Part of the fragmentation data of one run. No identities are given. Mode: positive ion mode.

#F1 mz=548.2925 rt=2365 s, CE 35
dominant (over 20%)	530.3442,524.0640,512.2554,417.0402,399.3053,330.3158,320.1609,302.1488
intermediate (5 to 20%)	539.9882,522.6744,517.3853,512.9069,502.1081,494.1332,472.0819,406.9398,312.2167,271.3290,258.2971,241.1811,229.0045,207.0477,197.1464
minor (up to 5%)	539.3397,284.2888,245.2043,242.3043,230.8366

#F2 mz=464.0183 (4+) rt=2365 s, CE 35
dominant (over 20%)	567.3478
intermediate (5 to 20%)	534.9028,501.9206
minor (up to 5%)	425.8214

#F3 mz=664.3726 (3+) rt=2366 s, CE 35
dominant (over 20%)	1972.5497,938.7672,626.2410
intermediate (5 to 20%)	1985.5388,1977.2125,1967.8352,881.9733,728.4764
minor (up to 5%)	1987.5295,1956.5071,1955.7201,1791.9432,929.9853,874.9944,874.0853,835.9080,825.1170,814.0366,801.5379,789.0554,749.6236,727.8446,719.9299,655.0779,650.3874,627.4594,613.2165,588.2962

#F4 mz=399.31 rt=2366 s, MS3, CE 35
dominant (over 20%)	381.6514,354.1891,294.3740,171.0196

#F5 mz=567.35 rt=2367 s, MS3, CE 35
dominant (over 20%)	542.5778,526.3115,519.3633,513.7626,505.8550,503.3695,497.9474,491.5244,461.6511,444.3476,442.2386,432.3815,370.0870,349.5241,344.3542,329.8216,213.0051,197.3256,168.8926
intermediate (5 to 20%)	554.9387,512.1873,501.4575,489.2438,472.1293,377.1245,345.1954,299.3787

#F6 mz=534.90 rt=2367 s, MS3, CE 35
dominant (over 20%)	525.0257,519.2260,472.6353,466.8663,434.8479,432.4554,429.4081,363.7005,360.4432
intermediate (5 to 20%)	205.0724,186.8640

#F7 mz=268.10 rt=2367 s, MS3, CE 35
dominant (over 20%)	212.0349
intermediate (5 to 20%)	252.1253
minor (up to 5%)	184.1034,166.1987

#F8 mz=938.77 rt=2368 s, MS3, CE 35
dominant (over 20%)	921.3217,874.1523
intermediate (5 to 20%)	929.5168,912.1882,907.4911,882.0209,875.2204,867.5517,866.3370,865.7010,856.3608,851.4564,837.5976,828.8035,825.4803,772.7794
minor (up to 5%)	879.1084,876.6501,857.0168,839.0223,823.3031,816.5990,802.5816,781.2351,732.9265,695.6319,660.5175,653.4155

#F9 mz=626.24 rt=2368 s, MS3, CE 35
dominant (over 20%)	614.3018,612.2623,604.7938,602.9532,583.4364,582.5366,576.5852,571.8292,534.5233,498.1448,478.5220,368.3487
intermediate (5 to 20%)	610.7099,539.7097,539.0429,527.3079,526.4278,476.4310,464.5033,453.3146,425.4234,398.5657,356.6116,351.3829,332.2089,309.0585,240.2731,222.3558

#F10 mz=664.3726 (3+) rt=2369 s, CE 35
dominant (over 20%)	938.7513,626.2499
intermediate (5 to 20%)	1989.4445,1982.8578,1978.0135,1975.7877,1946.8572,1906.1854,882.3030
minor (up to 5%)	1992.6907,1981.1122,1966.1691,1961.2535,1958.6957,1949.0875,1939.9452,1935.3929,1880.8826,1861.5253,1855.2245,930.6543,929.9426,825.0235,743.3685,728.5324,655.7014,616.9182,588.5027

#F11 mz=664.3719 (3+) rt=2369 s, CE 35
dominant (over 20%)	938.5480,626.1086
intermediate (5 to 20%)	1976.6046,1962.2523,1958.7424,1948.5370,1934.3981,1907.6355,929.8058,882.0613,588.5361
minor (up to 5%)	1992.8002,1965.4086,1943.6571,1885.6576,1873.7257,1869.2131,1733.7369,939.2109,835.7183,821.7854,761.5266,728.1301,720.3434,631.2086,627.1194,616.8654,611.1018

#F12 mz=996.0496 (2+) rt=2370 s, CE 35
dominant (over 20%)	1984.2506,1983.0085,1947.3713,1929.5736,1904.6554,939.2552,938.6105,930.7338,929.9302,924.7097,921.7247,882.1556,874.3258
intermediate (5 to 20%)	1989.9650,1986.7477,1962.1223,1949.4963,1945.4592,1938.1622,1923.5676,1910.2599,1854.4703,965.5322,931.8905,920.8956,908.0134,864.7588,825.4337

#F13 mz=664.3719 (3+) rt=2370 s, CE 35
dominant (over 20%)	938.7939,626.3120
intermediate (5 to 20%)	939.7112,929.9974,882.3423,588.4911
minor (up to 5%)	1990.3641,1986.8434,1980.9882,1972.6766,1959.1642,1950.4950,1931.5277,1911.3450,1885.4949,1853.5431,1821.1041,930.7720,883.0242,874.1280,825.2693,768.9630,728.5859,711.5942,652.8199,631.9203,627.7778,616.9005

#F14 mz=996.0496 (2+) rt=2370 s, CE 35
dominant (over 20%)	1940.4055,938.6702,930.5480,929.8174,874.3123
intermediate (5 to 20%)	1987.6212,1986.0304,1984.5823,1980.8915,1970.7411,1968.0740,1961.5994,1941.0248,1928.9808,1922.4144,1858.0343,1350.7970,1222.7771,924.7562,921.1915,916.3528,912.8555,882.1597,873.5051,865.6709,864.5376,825.0010,816.4374

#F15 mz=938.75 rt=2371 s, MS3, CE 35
dominant (over 20%)	921.7326,921.1157,874.5385,873.8740,866.2409,865.4692
intermediate (5 to 20%)	925.6695,924.7620,913.1100,912.4553,904.5083,882.3202,875.8826,857.7673,837.8932,825.9985,825.1987,817.0015,801.9663,767.9194,663.1154,582.4521,541.4345
minor (up to 5%)	841.2526,838.9570,821.1622,569.4124,386.5416

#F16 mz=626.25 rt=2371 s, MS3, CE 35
dominant (over 20%)	614.5319,612.0920,610.6580,605.2444,589.2309,582.7690,554.8490,550.5474,534.7516,530.6867,467.3135,398.0906,386.2281,368.3232,292.3221,209.8075,205.2345
intermediate (5 to 20%)	603.0892,568.2228,561.8052,529.9435,526.3472,520.0185,499.2951,455.1128,369.0886,296.1620,238.9239

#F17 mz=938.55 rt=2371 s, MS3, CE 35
dominant (over 20%)	921.6558,920.9757,912.3204,874.1718
intermediate (5 to 20%)	930.1053,924.6769,899.0888,882.4637,879.9792,873.0699,865.5672,852.3176,837.6993,825.1254,801.5038,759.1349,671.8796,654.7200
minor (up to 5%)	917.5858,913.2098,903.9204,876.4308,859.5894,857.0644,840.7067,817.0615,779.9001,724.4998

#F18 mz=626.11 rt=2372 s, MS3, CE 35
dominant (over 20%)	614.0974,588.7219,583.4711,534.5478
intermediate (5 to 20%)	611.9565,611.1757,605.3892,602.9827,575.9383,540.5472,538.8649,507.5519,497.8684,455.3967,368.3605,351.2245
minor (up to 5%)	600.4903,537.4669,464.1766,396.3884,350.2701,296.0690,268.3733,227.9539

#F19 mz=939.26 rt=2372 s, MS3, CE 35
dominant (over 20%)	930.1218,924.5629,921.4263,874.4793
intermediate (5 to 20%)	922.1606,917.2604,916.4806,912.0321,905.8926,900.1631,881.7745,873.2475,865.8392,857.8962,856.9504,825.4244,822.5622,816.1240,809.4155,801.9966,774.0283,770.4608,752.7048,747.0823,676.0823,613.3918,497.2097,367.4641

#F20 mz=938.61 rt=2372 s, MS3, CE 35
dominant (over 20%)	921.9511,921.1236,915.7822,906.7628,881.8714,874.2587,866.3235,858.8786,848.0287,825.2473,816.0983,779.8301,709.5052,696.4171,694.9353,688.2536,530.4542,499.4410,450.2920
intermediate (5 to 20%)	868.8331,832.1824,810.6912,746.7141,681.6487,676.0667,673.3432,619.4194,309.2361

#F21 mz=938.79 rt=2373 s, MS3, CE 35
dominant (over 20%)	921.6553,920.9813,915.7916,913.0818,882.5254,874.6172,873.9899,872.7960,865.5571
intermediate (5 to 20%)	929.5811,924.7300,894.5404,883.7837,881.7510,879.8796,868.1263,858.9816,841.0974,840.2659,837.9091,821.1866,817.3140,816.1229,781.2458,724.0941,708.5632,589.5963,499.2429

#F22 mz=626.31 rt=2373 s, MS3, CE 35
dominant (over 20%)	614.5740,610.8105,588.4223,583.1923,550.6890,535.6217,534.6370,498.1349,491.0570,368.1606,351.1938
intermediate (5 to 20%)	612.2224,608.2318,604.5027,591.5263,582.5911,564.4624,526.5401,511.3162,507.0160,489.4198,456.4586,455.1450,450.9159,386.2611,258.1321,240.2111,222.1299

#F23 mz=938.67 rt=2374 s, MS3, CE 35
dominant (over 20%)	924.4987,922.1173,921.2728,916.1204,914.3899,912.0858,908.0209,894.6031,882.4685,881.7681,874.2487,865.6197,857.5640,829.0266,825.2128,820.6719,801.1093,768.6567,753.1709,732.2982,727.9064,724.1768,436.5952
intermediate (5 to 20%)	910.3969,743.1341,636.7241,523.6973,356.1712

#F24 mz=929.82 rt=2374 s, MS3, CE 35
dominant (over 20%)	921.0751,916.1446,913.2546,912.5605,907.0518,887.2613,873.1631,866.0555,823.0923,793.5298,769.5616,745.5810,743.9589,729.6763,714.0700,708.9556,670.1814,659.5394,649.3979,638.2720
intermediate (5 to 20%)	878.6965,838.6724,816.2917,546.5009,508.4471,451.3234,380.3149,277.7599

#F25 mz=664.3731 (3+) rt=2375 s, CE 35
dominant (over 20%)	1911.6781,1911.0726,938.7573,626.2681
intermediate (5 to 20%)	1982.4769,1979.3251,1977.3319,1941.0032,1939.5106,1936.7004,1925.2395,1897.0814,939.8049,929.9501,882.1877,874.2121,616.9905,588.3879
minor (up to 5%)	1928.7450,1914.9749,1891.1823,1878.7755,1871.5162,930.5682,825.2411,786.3777,711.7797,611.2711

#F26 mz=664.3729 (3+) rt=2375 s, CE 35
dominant (over 20%)	938.5505,626.1335
intermediate (5 to 20%)	1968.1423,1965.9250,1916.6334,930.0518,882.0876,588.3668
minor (up to 5%)	1992.7838,1981.3016,1968.8353,1956.5159,1937.9480,1937.2538,1918.8580,1907.1903,1807.0792,953.2495,874.0480,825.0958,795.9855,747.4613,729.8820,728.1529,707.5270,631.2912,627.9230,616.6889

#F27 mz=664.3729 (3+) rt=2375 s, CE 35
dominant (over 20%)	938.8839,626.4886
intermediate (5 to 20%)	1986.3641,1985.3073,1983.0558,1873.4596,1861.7288,939.7454,930.5566,882.2957,588.5444
minor (up to 5%)	1987.3455,1981.5266,1970.4969,1948.5134,1935.1755,1933.4720,1925.6082,1910.0822,1865.4269,1659.1896,730.1459,676.2973,631.7841,630.3370,628.2153,617.0771,611.7346

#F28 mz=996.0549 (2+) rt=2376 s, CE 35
dominant (over 20%)	1991.0311,1968.0140,1916.1039,1914.3235,1910.5875,1907.0760,939.7537,938.8900,930.7544,930.1268,874.2244
intermediate (5 to 20%)	1983.1956,1971.3361,1950.1403,1944.0984,1942.9622,1941.9366,1929.4489,1921.1838,1109.8635,968.4487,934.5020,925.4546,921.8103,921.1256,882.6504,840.9927,824.9680

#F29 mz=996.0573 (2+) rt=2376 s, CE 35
dominant (over 20%)	1979.6854,938.8350,930.6261,929.9702,882.0312
intermediate (5 to 20%)	1968.0222,1959.0851,1905.5973,1896.3844,1886.4186,1873.3973,1858.6642,1350.7920,1222.8108,931.7239,924.7070,921.4021,912.5265,882.8932,874.2200,873.3118,865.3857,825.2393,816.3778
minor (up to 5%)	1605.9932,924.0360,807.4042,768.2198

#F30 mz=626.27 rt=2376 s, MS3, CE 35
dominant (over 20%)	612.7630,610.5853,603.4262,597.3927,583.3232,576.3663,550.6359,535.8041,534.9710,526.2081,419.4860,378.3771,368.3854,351.2811,344.5983,222.1112,195.1483
intermediate (5 to 20%)	614.2263,526.8525,512.8909,506.8579,418.2625,333.1501,315.0021,307.1334,238.8104
minor (up to 5%)	584.5873,382.0665

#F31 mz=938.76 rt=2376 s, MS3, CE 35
dominant (over 20%)	921.2712,874.2781
intermediate (5 to 20%)	930.3581,924.6071,921.9965,916.3431,912.1568,882.0208,873.1863,872.3542,865.5754,837.5806,824.9456,816.4581,768.8798,637.5170,458.2704
minor (up to 5%)	889.4523,882.6434,877.4473,864.5604,857.0510,830.1451,809.0319,764.4316,759.6400,704.5003,611.7036

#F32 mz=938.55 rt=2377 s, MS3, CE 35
dominant (over 20%)	921.7733,921.0253,915.8454,913.3692,874.1403,865.6357,830.3015
intermediate (5 to 20%)	924.7979,912.7484,907.2355,882.3826,881.0380,860.2880,838.4127,825.1028,808.0423,781.6713,769.2980,765.4233,752.0259,745.4532,736.8831,733.0435,731.5773,698.7148,546.1235,386.4528,311.2680

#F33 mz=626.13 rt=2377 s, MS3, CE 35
dominant (over 20%)	614.1478,605.2977,583.1478,576.7666,547.4338,534.8802,530.3851,485.7596
intermediate (5 to 20%)	611.6181,604.6142,576.1278,574.9072,529.3516,519.9142,506.9260,498.0676,490.8879,465.8091,457.8228,419.3857,413.5157,386.3461,368.0449,257.9506
minor (up to 5%)	351.4373,280.0662,210.2124,186.0159

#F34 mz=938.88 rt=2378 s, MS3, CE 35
dominant (over 20%)	922.2168,921.4114,874.2604,873.4650
intermediate (5 to 20%)	929.6677,924.5447,915.8376,912.2759,883.7133,881.8588,866.2658,865.5558,825.0379,823.3823,751.1649
minor (up to 5%)	925.2292,903.9737,891.9305,879.5399,851.7997,825.8034,818.2271,810.7047,773.5034,768.2430,703.3384,653.3987,500.1032

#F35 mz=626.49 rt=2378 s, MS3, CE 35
dominant (over 20%)	614.4473,611.9315,588.5002,583.7460,583.1113,550.8187,534.6275,368.2114,258.1052
intermediate (5 to 20%)	615.4623,610.6639,608.8961,605.6107,568.9104,562.4901,547.8353,544.9625,535.7415,529.1477,526.3244,524.3190,520.0005,474.8792,386.3107,369.2597,323.2741,309.2081,205.2677

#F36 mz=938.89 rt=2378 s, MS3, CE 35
dominant (over 20%)	930.4214,921.9801,921.1412,915.8270,883.7297,882.6728,874.3984,873.4424,867.4252,865.8275,864.6310,857.2260,825.7560,815.9478,801.3365,793.2499,745.9172,637.4239,594.2812
intermediate (5 to 20%)	912.8299,843.1889,802.5282,767.4742,721.6114,654.2694,625.4766,499.5901,315.5475

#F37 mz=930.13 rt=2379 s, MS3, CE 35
dominant (over 20%)	916.5704,912.8919,866.5809,865.7316
intermediate (5 to 20%)	921.8230,915.9240,908.3604,904.6470,896.6210,893.8391,890.5894,881.2654,873.4948,872.0513,857.2207,821.6351,816.2926,793.2994,764.8161,689.6083,668.5541,618.4385,584.4294,566.9449,521.0231,386.3810,370.0560,306.3050

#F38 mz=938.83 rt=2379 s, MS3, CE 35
dominant (over 20%)	929.8088,924.3364,921.4711,916.4080,882.4808,874.7399,874.1179,865.6689,840.4326,839.5286,809.3354,789.8024,769.2398,765.8129,753.4714,725.5631,724.6336,690.6188,665.6231,613.3726,546.4266,469.3183,398.2275
intermediate (5 to 20%)	920.4429,911.5623,732.6561,694.4586,654.3459

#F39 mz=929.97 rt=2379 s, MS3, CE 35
dominant (over 20%)	916.2935,912.9343,911.9684,907.5024,903.0092,874.5586,866.3381,865.5233,857.0823,816.7102
intermediate (5 to 20%)	915.2458,906.8242,899.1202,894.5891,857.7345,822.1330,820.6336,797.6370,772.6793,653.8174,568.6766,528.1011,353.5216
minor (up to 5%)	722.6050

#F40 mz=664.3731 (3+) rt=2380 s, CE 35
dominant (over 20%)	1990.1648,1957.8947,1951.8275,1935.1530,938.5635,626.0776
intermediate (5 to 20%)	1989.2985,1988.4945,1975.6975,1971.3019,1961.5372,1954.1960,1946.1149,1942.2493,1875.6907,1829.7814,1773.9342,930.0855,882.0608,607.7152
minor (up to 5%)	1991.6477,1984.9294,1948.0817,1947.4335,1914.3094,1907.8342,825.3484,707.5441

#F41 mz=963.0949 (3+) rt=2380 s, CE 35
dominant (over 20%)	1989.3674,1972.6824,1968.8427,1296.8322,845.1639,809.6700,743.9239
intermediate (5 to 20%)	1952.9496,1891.7924,1833.5785,1402.4755,1401.4912,1354.6447,1353.8767,1297.8151,1270.5376,1240.7859,1200.4867,1199.3152,1059.6681,1002.2521,937.6931,903.5430,902.8951,896.8818,744.5321,688.1081,687.3807

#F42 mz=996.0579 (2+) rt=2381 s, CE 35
dominant (over 20%)	1987.3108,1958.1698,1902.0237,939.2679,938.6056,930.7246,929.9857,921.8306,873.9512
intermediate (5 to 20%)	1991.3639,1937.0940,1913.2965,1774.8365,1605.9108,1350.8024,1222.7139,1184.6199,978.6376,974.3407,924.6976,920.9015,882.7311,882.0562,874.7726,865.6492,816.5544,807.3916,801.5427

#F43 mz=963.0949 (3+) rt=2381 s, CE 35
dominant (over 20%)	1959.4084,1401.4297,1297.2948,1296.5833,1271.4771,1270.4292,1199.4109,937.8552,902.9605,845.7070,844.8935,809.5895,744.1474
intermediate (5 to 20%)	1993.2252,1980.9368,1973.0292,1515.4403,1402.5352,1354.0118,1298.2643,1239.9510,1160.3683,1060.4734,1059.6980,951.6933,948.0352,687.5332,652.0821

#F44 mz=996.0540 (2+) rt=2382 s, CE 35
dominant (over 20%)	1909.9442,1896.4158,938.7539,930.0508,882.2386,874.1569
intermediate (5 to 20%)	1951.8552,1920.1736,1913.0017,1869.9362,1855.9998,1804.2728,1222.9249,1192.8484,1163.4995,1109.8279,1100.0444,979.2671,974.8378,970.8982,936.5472,930.8774,924.5618,921.5809,920.8218,865.4591,825.1736,801.4563

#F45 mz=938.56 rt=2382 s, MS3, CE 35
dominant (over 20%)	921.6652,920.9058
intermediate (5 to 20%)	916.0009,911.9068,883.2117,874.1849,873.0107,865.8182,825.1807,759.0818,754.5420,695.5770
minor (up to 5%)	930.0936,924.6667,922.7411,919.8568,898.7526,893.4394,880.2172,821.0199,802.3247,716.1542,709.9081,653.4633,637.8054,512.4938,421.8837,275.0615

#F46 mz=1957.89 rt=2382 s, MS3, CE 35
dominant (over 20%)	1954.9871,1954.0061,1887.1238,1885.2363,1882.2742,1836.7305
intermediate (5 to 20%)	1949.5032,1939.8181,1932.5159,1929.0120,1927.7478,1916.0452,1899.7893,1863.6567,1844.1738,1832.4565
minor (up to 5%)	1945.2139,1918.9749,1897.6389,1893.7129,1870.3162,1853.8013,1829.9158,1767.1567,1758.3101,1645.3931,1472.9927,1443.4648

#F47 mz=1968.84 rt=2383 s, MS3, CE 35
dominant (over 20%)	1922.4363,1885.9492
intermediate (5 to 20%)	1965.9734,1955.7473,1951.3000,1924.7197,1912.7571,1902.6980,1901.6440,1894.6787,1890.1086,1881.9058,1864.9033
minor (up to 5%)	1959.5439,1952.1873,1948.4434,1941.9373,1933.9707,1914.4583,1911.1384,1910.4763,1889.0205,1883.2227,1853.5374,1852.8235,1808.8184,1693.9094,1099.9250

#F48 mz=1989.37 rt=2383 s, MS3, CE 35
dominant (over 20%)	1979.7573,1966.6819,1955.2568,1952.5334
intermediate (5 to 20%)	1947.6279,1943.5273,1938.6492,1935.0127,1925.6086,1916.4817,1905.5037,1896.5496,1884.9678,1802.7231
minor (up to 5%)	1967.6765,1964.5364,1950.9175,1946.4333,1944.5312,1939.7793,1931.9875,1922.2424,1910.1699,1895.3650,1883.4514,1875.2808,1831.5339,1813.6970

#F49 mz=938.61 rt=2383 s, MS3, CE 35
dominant (over 20%)	882.6309,874.4314,873.1589,866.1183,859.2645,837.5298,832.1585,789.7220,767.5523,741.5729,673.7049,670.6914,653.2925,636.5630,404.2325
intermediate (5 to 20%)	921.2661,889.8084,867.6838,832.9690,760.4155,595.2581,555.4167,546.7225,363.1665

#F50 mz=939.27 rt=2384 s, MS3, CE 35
dominant (over 20%)	929.7460,924.7545,921.8881,921.0571,916.9003,916.2434,883.0706,874.8494,873.9404,873.2083,865.1426,821.9598,807.4322,793.9696,791.9922,790.9958,768.0811,760.7252,760.0897,595.8408,565.4856,552.0674,487.3885
intermediate (5 to 20%)	876.8154,847.2337,838.3857,837.7210,609.1544

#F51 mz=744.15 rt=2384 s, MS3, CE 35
dominant (over 20%)	735.5818,679.8070,678.7120,674.2371,662.1094,652.0450,644.4383,587.4293,528.9326,429.3638
intermediate (5 to 20%)	699.3814,634.7047,523.3820,352.1127,332.0734,313.7755,300.1151,229.3502

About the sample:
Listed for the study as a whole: food metagenome, blank sample
Mass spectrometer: LTQ-FT (Thermo Fisher Scientific)
Sample: food: Pork sausage Vienna; organism: food metagenome
Study: Untargeted metabolome analysis of foods using LC-MS (1)
